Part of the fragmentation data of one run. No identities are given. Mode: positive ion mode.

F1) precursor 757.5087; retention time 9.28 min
757.509(1000)
117.090(71)
447.285(36)
505.328(34)
389.245(33)
563.365(30)
621.412(30)
87.044(26)
679.453(25)
157.120(25)
175.130(24)
233.173(22)
133.085(20)
622.409(20)
313.197(20)
737.486(17)
186.123(16)
564.372(15)
331.202(14)
623.383(14)
680.452(12)
255.156(11)

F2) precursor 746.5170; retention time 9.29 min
389.245(1000)
447.285(959)
117.090(951)
505.328(865)
233.172(661)
563.368(640)
621.412(619)
679.449(439)
175.131(434)
186.122(434)
313.197(360)
737.487(308)
331.203(306)
157.121(296)
133.083(272)
115.075(271)
99.078(267)
448.290(265)
255.155(260)
506.328(248)
564.375(244)
677.433(226)

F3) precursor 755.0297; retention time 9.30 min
117.090(1000)
505.328(975)
447.287(876)
175.131(851)
389.249(807)
621.412(726)
563.370(642)
233.171(600)
331.205(559)
115.074(457)
679.450(423)
737.493(409)
448.293(373)
680.451(303)
564.370(297)
291.211(290)
313.196(277)
506.334(276)
157.103(263)
619.389(254)
186.121(246)
157.122(234)

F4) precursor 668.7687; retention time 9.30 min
668.764(1000)
117.090(190)
505.318(99)
447.287(97)
87.044(81)
389.248(80)
563.367(74)
411.239(68)
177.110(68)
175.131(67)
108.085(67)
133.084(66)
347.195(63)
585.874(61)
233.175(58)
445.274(58)
449.264(57)
157.119(56)
433.268(56)
205.104(54)
371.236(54)
255.153(53)

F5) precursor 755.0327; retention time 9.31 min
447.286(1000)
117.090(796)
505.331(681)
389.247(639)
563.371(622)
175.130(575)
621.413(447)
186.122(434)
157.101(377)
115.075(344)
737.494(303)
233.173(287)
679.452(269)
313.196(249)
331.208(242)
751.800(236)
157.118(212)
188.101(200)
448.295(189)
506.334(188)
166.091(183)
255.155(179)

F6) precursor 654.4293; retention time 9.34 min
654.427(1000)
447.286(119)
563.369(98)
331.203(77)
639.395(72)
87.045(68)
389.242(68)
349.187(66)
393.205(59)
476.288(59)
347.168(52)
99.081(51)
117.091(51)
391.229(48)
549.351(47)
505.322(46)
607.393(43)
177.110(43)
418.752(43)
115.074(42)
175.134(41)
424.261(41)

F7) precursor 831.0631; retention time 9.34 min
831.061(1000)
117.090(79)
389.248(55)
175.131(45)
621.415(37)
419.257(37)
679.455(35)
447.293(32)
829.538(31)
233.173(30)
651.426(29)
115.074(28)
825.550(27)
535.339(26)
108.086(24)
186.117(24)
709.469(24)
157.121(23)
563.375(23)
197.114(21)
157.103(20)
99.078(19)

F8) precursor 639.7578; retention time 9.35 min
639.752(1000)
133.087(78)
505.328(71)
117.090(61)
157.122(58)
621.422(56)
454.278(55)
506.340(55)
305.156(50)
419.258(49)
291.218(49)
483.306(49)
233.174(48)
563.368(45)
389.252(44)
419.222(42)
570.367(41)
595.348(41)
175.133(41)
197.112(39)
447.286(39)
255.150(39)

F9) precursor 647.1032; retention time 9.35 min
447.281(1000)
117.090(991)
505.325(736)
349.183(670)
331.208(638)
389.246(609)
175.133(456)
563.367(452)
407.218(450)
621.406(445)
418.751(421)
115.076(419)
645.480(410)
177.113(382)
313.196(378)
483.296(367)
448.298(338)
233.172(334)
476.291(334)
639.390(330)
506.315(323)
87.041(321)

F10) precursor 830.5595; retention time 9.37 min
830.560(1000)
477.302(54)
175.133(37)
117.089(37)
389.250(35)
447.291(35)
115.075(33)
709.466(33)
505.333(32)
795.530(31)
313.198(29)
361.216(29)
825.549(26)
651.419(25)
419.255(25)
99.078(24)
563.370(24)
679.454(24)
186.124(23)
767.508(23)
593.384(23)
233.175(21)

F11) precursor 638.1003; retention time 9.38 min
447.289(1000)
389.245(955)
175.132(892)
117.090(726)
635.406(691)
621.416(641)
233.173(585)
103.041(560)
595.362(560)
157.123(528)
99.078(515)
563.376(500)
313.200(482)
634.740(442)
421.240(422)
380.241(420)
541.330(407)
433.266(402)
622.419(399)
396.240(397)
133.085(395)
619.401(392)

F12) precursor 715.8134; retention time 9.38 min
144.077(1000)
115.073(887)
117.090(878)
99.081(835)
133.083(626)
175.133(587)
407.227(567)
447.281(563)
403.252(535)
233.175(476)
425.257(465)
695.451(433)
333.186(409)
469.293(400)
497.815(400)
697.428(391)
331.190(378)
713.118(376)
177.111(367)
512.319(367)
438.284(363)
432.274(361)

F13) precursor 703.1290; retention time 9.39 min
703.125(1000)
117.090(82)
115.074(59)
593.383(53)
133.086(48)
447.284(47)
175.131(45)
389.240(43)
505.329(42)
393.204(41)
103.040(40)
621.401(40)
507.303(39)
419.259(38)
177.113(38)
563.365(35)
319.171(35)
233.172(34)
371.236(34)
221.137(33)
418.244(33)
396.240(32)

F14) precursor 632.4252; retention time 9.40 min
438.286(1000)
371.239(972)
389.248(919)
447.291(760)
479.275(760)
117.092(741)
175.131(732)
409.773(704)
396.235(698)
563.372(664)
115.076(610)
505.332(604)
133.086(580)
595.360(558)
331.204(517)
454.273(508)
483.301(508)
305.158(486)
215.140(474)
537.327(470)
483.802(467)
541.346(452)

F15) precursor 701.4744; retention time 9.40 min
117.091(1000)
233.175(790)
175.133(742)
133.086(696)
177.112(612)
417.259(554)
115.075(548)
361.220(542)
87.043(540)
353.199(540)
89.058(536)
99.080(517)
679.455(502)
447.287(481)
477.297(460)
437.227(427)
396.234(410)
108.084(406)
491.286(406)
144.075(404)
407.218(400)
425.259(400)

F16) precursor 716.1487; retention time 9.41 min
117.090(1000)
447.286(885)
712.452(721)
621.414(627)
712.793(547)
175.132(536)
713.123(536)
505.325(501)
133.085(499)
389.246(452)
433.267(441)
655.390(417)
115.074(413)
99.077(412)
144.074(410)
679.452(365)
622.419(337)
537.318(335)
490.308(333)
437.233(324)
233.169(298)
393.209(296)

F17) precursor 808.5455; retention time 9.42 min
808.547(1000)
433.273(37)
505.331(34)
117.090(34)
175.131(31)
549.357(29)
665.440(29)
607.395(28)
375.230(26)
506.330(25)
679.452(24)
447.292(24)
805.181(24)
376.245(23)
389.250(20)
781.517(20)
563.370(20)
115.075(20)
157.102(20)
723.476(19)
371.237(18)
99.078(17)

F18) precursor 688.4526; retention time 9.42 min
688.448(1000)
115.076(72)
87.044(61)
108.084(60)
99.080(56)
637.405(55)
175.132(54)
233.172(53)
117.089(53)
490.316(52)
410.258(51)
447.278(50)
177.113(50)
563.369(47)
371.241(44)
133.084(44)
388.237(44)
396.234(43)
402.246(42)
349.178(40)
313.191(40)
651.413(37)

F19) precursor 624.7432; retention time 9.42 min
622.025(1000)
623.028(183)
540.002(117)
624.741(73)
558.013(45)

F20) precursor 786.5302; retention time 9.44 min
786.530(1000)
447.287(50)
563.368(41)
505.327(40)
117.090(36)
389.245(35)
175.130(33)
621.411(32)
679.448(31)
737.497(23)
115.073(22)
186.123(21)
233.170(20)
157.121(19)
313.194(18)
331.203(17)
622.413(17)
564.370(16)
390.246(15)
738.489(13)
506.335(12)
87.042(12)

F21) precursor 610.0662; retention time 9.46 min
610.061(1000)
389.247(100)
447.287(72)
505.330(71)
117.088(67)
496.321(58)
391.226(53)
331.206(49)
373.224(48)
435.252(47)
434.276(47)
177.109(47)
233.175(46)
313.195(45)
410.252(45)
477.266(44)
564.360(43)
352.209(43)
255.155(42)
261.124(42)
439.772(42)
439.275(41)

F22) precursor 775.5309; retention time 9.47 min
447.283(1000)
117.088(932)
389.242(792)
505.323(709)
621.404(568)
233.170(495)
563.364(469)
175.129(465)
679.445(419)
737.485(403)
186.119(324)
157.120(286)
313.191(267)
622.407(256)
564.367(248)
331.201(227)
115.073(224)
99.077(221)
157.100(205)
738.486(204)
448.284(203)
677.433(195)

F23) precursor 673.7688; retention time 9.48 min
673.765(1000)
99.078(63)
117.088(60)
175.131(56)
115.072(56)
197.112(45)
447.285(45)
313.194(42)
505.319(41)
389.242(40)
361.209(39)
490.298(38)
523.293(38)
671.921(37)
349.173(36)
451.243(36)
133.082(35)
621.405(34)
87.041(34)
233.170(33)
449.257(33)
603.388(33)

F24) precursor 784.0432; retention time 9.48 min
447.283(1000)
781.160(838)
505.326(800)
781.495(748)
563.366(666)
780.826(639)
389.242(605)
679.445(571)
781.828(541)
621.407(539)
175.129(538)
737.482(527)
186.119(513)
117.089(441)
233.169(402)
331.205(337)
506.327(312)
313.193(307)
738.488(225)
564.367(218)
157.119(206)
215.141(198)

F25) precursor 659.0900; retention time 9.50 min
659.086(1000)
99.077(119)
117.088(74)
133.084(73)
447.279(72)
651.414(64)
157.117(53)
349.175(52)
419.253(51)
549.345(51)
115.070(51)
465.256(50)
177.105(50)
405.240(49)
389.242(48)
477.277(47)
639.375(46)
175.129(45)
363.189(44)
233.167(44)
479.265(41)
87.042(40)

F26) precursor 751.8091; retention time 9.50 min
751.807(1000)
117.088(73)
133.082(53)
115.073(48)
695.432(36)
367.211(35)
89.057(33)
99.075(32)
698.095(32)
461.274(31)
158.089(31)
425.258(31)
175.128(30)
389.238(30)
491.294(29)
535.326(28)
739.461(28)
449.254(28)
405.238(27)
585.351(27)
725.444(27)
549.339(26)

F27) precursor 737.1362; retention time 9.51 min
737.133(1000)
117.088(90)
175.129(43)
133.083(41)
177.107(37)
87.041(37)
734.445(36)
468.283(34)
447.273(34)
115.071(33)
463.276(30)
461.279(29)
681.421(29)
108.082(29)
144.074(27)
99.077(26)
391.218(26)
389.239(26)
393.196(25)
437.226(25)
551.319(24)
349.175(23)

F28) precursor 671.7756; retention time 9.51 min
668.414(1000)
447.276(688)
389.235(624)
175.127(565)
117.087(494)
621.398(467)
87.043(451)
505.316(451)
418.241(418)
668.757(401)
563.350(349)
233.170(333)
476.275(317)
467.301(309)
448.289(302)
115.072(300)
313.188(292)
446.246(281)
390.245(276)
407.216(276)
349.174(273)
564.358(271)

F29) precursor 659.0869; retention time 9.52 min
659.083(1000)
389.236(75)
447.279(67)
117.088(66)
454.768(51)
175.128(49)
233.168(48)
563.360(46)
483.286(45)
425.246(42)
432.253(42)
115.070(40)
407.214(40)
454.266(39)
331.194(39)
371.223(39)
133.082(38)
305.148(37)
186.116(36)
313.183(35)
505.319(33)
103.039(31)

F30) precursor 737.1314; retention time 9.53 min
737.129(1000)
133.081(79)
157.116(47)
177.105(46)
117.087(46)
99.078(40)
115.071(39)
447.262(39)
144.071(35)
437.219(35)
338.190(35)
533.326(34)
490.292(33)
175.127(33)
233.166(33)
653.384(29)
652.414(29)
475.288(28)
535.332(28)
498.295(28)
682.098(28)
697.421(28)

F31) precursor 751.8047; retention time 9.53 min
751.806(1000)
157.117(71)
697.420(59)
177.105(50)
667.401(47)
305.144(46)
166.084(44)
133.082(43)
491.303(41)
173.092(39)
579.350(38)
117.087(37)
447.273(36)
175.129(36)
593.354(35)
462.272(35)
299.174(34)
680.436(33)
659.413(33)
389.234(32)
99.078(31)
709.431(31)

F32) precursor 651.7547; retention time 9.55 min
133.081(1000)
421.224(931)
363.186(916)
447.275(840)
621.396(671)
483.289(646)
389.238(644)
305.143(640)
541.324(638)
117.087(625)
649.064(606)
648.719(547)
175.128(528)
351.210(522)
425.247(522)
99.079(518)
331.196(516)
563.358(514)
505.320(493)
512.309(484)
87.040(444)
313.181(444)

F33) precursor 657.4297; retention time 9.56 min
175.126(1000)
505.320(827)
447.281(790)
389.241(760)
512.302(628)
563.360(603)
653.388(598)
117.086(541)
99.078(521)
433.255(519)
621.393(485)
654.404(476)
622.401(459)
460.275(440)
115.070(438)
421.222(411)
425.246(411)
313.189(380)
133.080(375)
654.739(351)
429.262(348)
433.223(339)

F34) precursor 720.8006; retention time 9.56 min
233.165(1000)
99.077(864)
133.081(827)
177.108(800)
117.087(760)
115.071(748)
718.108(682)
175.128(666)
435.242(655)
157.120(620)
349.172(611)
389.232(589)
637.388(554)
709.436(550)
717.775(517)
305.141(498)
363.184(498)
665.426(494)
695.434(488)
144.073(479)
410.738(471)
505.309(463)

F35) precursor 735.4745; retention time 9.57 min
177.106(1000)
117.086(963)
732.451(941)
447.278(854)
731.781(832)
133.082(747)
233.166(582)
713.408(577)
115.072(562)
597.317(547)
731.458(544)
157.118(542)
732.124(529)
175.126(519)
188.096(499)
349.171(471)
563.355(447)
447.761(425)
99.077(418)
103.034(394)
621.399(392)
433.259(388)

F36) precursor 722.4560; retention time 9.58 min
722.454(1000)
117.087(70)
157.117(41)
389.236(41)
99.076(38)
175.129(38)
233.165(31)
89.057(28)
115.072(28)
679.430(26)
177.107(25)
133.082(25)
393.195(24)
419.246(24)
87.040(24)
668.413(24)
681.425(23)
711.424(23)
447.277(22)
319.161(22)
505.309(22)
144.075(22)

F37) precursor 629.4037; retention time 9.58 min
629.397(1000)
447.276(97)
117.087(95)
313.186(82)
389.238(75)
99.075(70)
175.128(67)
563.355(62)
505.320(61)
627.888(53)
623.382(52)
435.245(51)
115.071(48)
133.080(47)
621.398(46)
377.204(44)
467.290(43)
331.201(42)
347.189(41)
391.217(41)
371.221(40)
493.285(40)

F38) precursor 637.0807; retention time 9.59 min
447.277(1000)
175.125(973)
117.088(904)
313.185(904)
461.276(900)
389.236(880)
490.292(849)
374.214(773)
435.244(727)
403.233(653)
505.315(649)
133.083(622)
445.267(609)
621.394(596)
634.392(584)
371.229(540)
432.752(522)
377.206(511)
380.231(509)
432.249(504)
319.161(500)
87.040(493)

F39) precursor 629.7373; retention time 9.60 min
629.734(1000)
447.281(105)
389.239(88)
505.320(76)
117.088(75)
115.072(59)
108.082(58)
621.398(57)
175.127(53)
391.217(50)
628.133(49)
381.225(44)
563.357(44)
468.787(43)
623.375(43)
410.241(37)
439.264(36)
390.241(36)
313.190(35)
497.303(34)
467.292(34)
409.259(33)

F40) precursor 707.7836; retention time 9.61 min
707.781(1000)
117.087(53)
133.081(44)
175.127(35)
505.310(34)
349.177(31)
667.402(29)
621.395(29)
87.041(29)
419.252(27)
679.434(27)
469.273(26)
391.219(25)
451.237(25)
402.246(24)
197.107(23)
233.168(23)
421.233(23)
89.056(23)
526.325(22)
101.091(21)
393.195(21)

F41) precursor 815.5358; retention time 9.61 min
815.535(1000)
621.399(53)
447.279(53)
505.321(45)
563.360(42)
389.239(38)
679.441(36)
737.480(35)
175.127(33)
186.119(30)
233.166(28)
115.070(22)
157.116(22)
680.447(22)
390.241(21)
117.088(21)
108.084(21)
215.140(18)
795.513(17)
738.487(16)
448.283(14)
313.186(14)

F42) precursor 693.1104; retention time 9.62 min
693.107(1000)
117.088(47)
133.083(43)
115.072(41)
108.082(35)
99.078(35)
177.107(32)
507.297(29)
419.244(28)
157.119(26)
651.410(26)
389.238(26)
359.209(26)
331.196(25)
468.288(24)
347.193(24)
463.272(24)
477.289(23)
595.352(23)
374.215(23)
363.189(23)
395.215(22)

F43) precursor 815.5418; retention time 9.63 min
815.542(1000)
447.282(50)
505.322(44)
563.363(35)
621.403(32)
389.241(32)
117.089(26)
679.443(26)
737.485(20)
795.532(17)
233.168(17)
331.203(17)
175.130(16)
622.405(14)
313.189(14)
506.322(14)
115.073(13)
186.121(13)
680.446(13)
738.491(13)
215.139(12)
564.369(11)

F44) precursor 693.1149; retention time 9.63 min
693.112(1000)
117.089(56)
233.170(48)
115.072(38)
389.242(35)
133.084(34)
99.078(32)
177.107(28)
393.202(27)
361.207(27)
461.277(26)
625.362(25)
565.353(24)
175.131(24)
683.407(23)
97.062(23)
371.230(23)
395.235(23)
375.228(23)
512.304(22)
405.237(22)
447.282(22)

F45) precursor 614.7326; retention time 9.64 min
614.728(1000)
447.282(92)
115.073(84)
117.088(84)
389.242(72)
505.325(67)
175.127(60)
233.171(54)
347.194(52)
313.193(52)
563.363(46)
375.227(46)
391.219(45)
521.315(43)
409.252(35)
446.269(35)
390.247(34)
445.267(34)
535.334(33)
467.298(33)
186.120(33)
133.083(32)

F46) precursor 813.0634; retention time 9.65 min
389.243(1000)
447.283(988)
563.363(854)
117.088(828)
621.403(792)
505.322(750)
175.129(583)
679.445(575)
737.485(520)
157.118(380)
233.168(351)
186.121(350)
506.326(349)
795.527(335)
331.201(275)
809.840(270)
99.079(263)
448.285(259)
206.134(257)
564.367(256)
810.508(255)
622.406(245)

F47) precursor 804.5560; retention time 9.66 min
389.244(1000)
447.285(906)
505.327(851)
563.367(841)
679.447(777)
621.409(724)
117.089(721)
175.130(517)
186.120(370)
313.194(335)
506.331(333)
157.119(327)
795.534(320)
233.171(319)
331.203(307)
737.491(288)
622.412(270)
564.371(243)
503.312(221)
115.074(217)
796.536(208)
197.111(202)

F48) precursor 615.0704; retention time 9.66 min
615.068(1000)
505.326(81)
389.244(75)
475.292(60)
347.194(55)
563.369(53)
313.193(52)
447.285(50)
233.171(49)
448.282(48)
521.322(48)
405.239(48)
117.089(45)
255.154(45)
175.135(45)
463.278(45)
157.120(42)
438.282(42)
87.043(40)
329.186(40)
503.305(38)
371.234(34)

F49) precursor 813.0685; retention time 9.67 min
447.286(1000)
621.409(762)
505.325(758)
117.089(757)
563.367(722)
389.243(674)
175.130(660)
809.838(625)
233.171(613)
756.485(548)
679.446(532)
756.157(507)
186.120(472)
737.490(442)
157.119(374)
331.203(341)
115.073(322)
448.289(290)
157.100(286)
756.823(285)
680.454(282)
506.327(270)

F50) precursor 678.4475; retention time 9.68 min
678.444(1000)
447.290(57)
177.111(42)
117.089(40)
175.131(38)
563.375(33)
108.084(32)
349.181(31)
233.172(31)
115.074(31)
133.084(30)
389.248(30)
491.314(29)
329.189(29)
523.305(28)
371.240(28)
99.079(27)
621.406(27)
454.277(25)
313.195(25)
157.120(23)
391.224(23)

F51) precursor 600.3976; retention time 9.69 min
600.393(1000)
389.247(87)
447.287(78)
108.085(74)
361.217(72)
117.090(67)
477.296(60)
87.042(55)
313.193(53)
233.174(48)
563.371(46)
175.132(45)
419.254(45)
438.289(43)
561.348(41)
424.263(40)
387.234(39)
133.084(38)
453.789(38)
405.238(37)
371.237(36)
331.205(36)

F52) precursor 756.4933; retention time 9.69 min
756.492(1000)
117.089(77)
175.130(43)
99.078(41)
157.121(40)
133.084(40)
177.113(38)
439.274(38)
349.177(37)
454.277(33)
563.356(32)
144.074(31)
360.204(30)
87.043(28)
535.338(27)
361.216(27)
166.090(26)
403.239(26)
405.244(26)
221.136(25)
579.371(25)
89.061(25)

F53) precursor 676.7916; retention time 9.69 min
117.090(1000)
505.328(564)
115.074(515)
389.247(497)
563.369(446)
175.131(444)
621.411(405)
87.043(397)
447.289(378)
331.208(365)
673.429(362)
133.085(360)
177.111(355)
108.084(338)
363.194(335)
653.401(331)
491.312(312)
157.120(297)
313.194(290)
421.229(282)
409.263(272)
483.300(272)

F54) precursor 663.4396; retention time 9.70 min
663.433(1000)
117.089(118)
115.074(60)
157.120(55)
108.084(49)
447.288(49)
363.196(43)
505.331(43)
421.236(43)
133.085(39)
563.371(39)
197.112(39)
537.317(38)
175.132(36)
493.290(35)
435.248(35)
331.209(34)
87.042(33)
403.742(32)
389.247(32)
521.318(32)
177.112(31)

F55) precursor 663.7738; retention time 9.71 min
663.769(1000)
447.289(66)
117.091(65)
175.130(63)
108.085(40)
433.269(40)
389.249(40)
505.328(39)
133.085(37)
421.234(36)
491.311(32)
157.121(31)
233.171(29)
621.414(28)
493.299(28)
409.263(28)
537.313(27)
563.370(26)
377.212(26)
595.365(26)
479.278(25)
115.074(25)

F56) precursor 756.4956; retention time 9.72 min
756.493(1000)
115.073(60)
117.091(58)
175.130(47)
166.089(46)
99.078(41)
133.084(40)
607.396(37)
177.111(33)
455.276(33)
157.122(33)
403.241(33)
725.455(31)
210.117(31)
556.362(30)
382.225(30)
491.303(30)
447.282(29)
549.325(29)
460.287(28)
462.774(28)
655.380(28)

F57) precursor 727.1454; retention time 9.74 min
727.143(1000)
117.089(59)
391.228(34)
115.074(33)
681.431(31)
233.172(31)
593.385(31)
497.313(29)
175.134(29)
133.086(28)
637.401(28)
667.419(28)
157.120(27)
410.254(26)
388.235(25)
463.289(25)
405.249(25)
449.268(25)
221.136(25)
381.228(24)
425.257(23)
87.042(23)

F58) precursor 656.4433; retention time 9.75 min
117.089(1000)
403.243(884)
505.328(835)
389.247(718)
461.284(718)
490.309(703)
493.296(703)
374.226(671)
377.211(609)
447.287(585)
233.175(534)
432.266(496)
380.240(472)
319.171(465)
313.196(452)
563.370(448)
432.762(441)
175.132(437)
331.206(413)
438.281(404)
115.075(385)
409.262(381)

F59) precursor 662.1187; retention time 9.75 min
117.090(1000)
389.246(821)
447.288(676)
658.763(632)
621.412(588)
505.327(583)
115.074(582)
175.132(544)
609.378(534)
233.173(497)
493.295(471)
490.304(464)
313.195(430)
432.266(430)
377.211(409)
659.091(400)
403.246(379)
374.227(356)
461.289(347)
421.229(335)
563.370(312)
186.124(298)

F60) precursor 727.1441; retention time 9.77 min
727.141(1000)
133.084(51)
175.131(48)
117.090(41)
447.271(32)
725.467(31)
389.244(30)
151.084(29)
115.075(27)
157.121(26)
476.290(26)
512.318(24)
651.423(23)
549.354(22)
563.363(22)
440.264(21)
99.079(21)
177.110(20)
454.277(20)
487.313(20)
505.329(20)
419.251(19)

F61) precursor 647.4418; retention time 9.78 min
389.245(1000)
447.287(921)
117.090(733)
621.412(573)
505.324(545)
391.225(510)
468.289(468)
175.131(466)
623.390(466)
233.171(403)
563.371(402)
448.295(359)
497.311(359)
351.217(357)
410.253(345)
565.349(344)
108.086(330)
331.206(325)
115.073(315)
433.273(296)
526.332(292)
445.273(289)

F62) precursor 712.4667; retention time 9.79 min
712.465(1000)
117.090(61)
108.084(40)
115.072(36)
651.421(35)
87.042(32)
175.133(32)
551.330(28)
347.201(27)
453.279(27)
683.410(27)
504.324(26)
391.227(25)
507.305(25)
439.269(25)
133.084(25)
476.297(25)
709.461(24)
389.245(24)
330.196(23)
461.285(23)
433.269(23)

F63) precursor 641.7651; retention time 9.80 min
447.285(1000)
505.327(980)
391.225(750)
439.270(739)
117.088(690)
389.245(653)
438.277(614)
410.253(584)
439.767(545)
468.293(528)
467.299(515)
313.193(501)
409.260(496)
448.290(496)
506.331(483)
468.798(476)
175.131(468)
621.405(468)
563.362(440)
177.110(430)
381.735(420)
449.268(404)

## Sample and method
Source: Mus musculus
Instrument: maXis
Study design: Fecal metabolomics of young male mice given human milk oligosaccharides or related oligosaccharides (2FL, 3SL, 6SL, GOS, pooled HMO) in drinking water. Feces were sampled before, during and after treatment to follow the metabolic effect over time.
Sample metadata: method: C18 reverse phase, positive ESI LC-MS/MS; time: day after treatment: d14; treatment stage: Post-treatment; treatment: drinking water only (control); material: feces
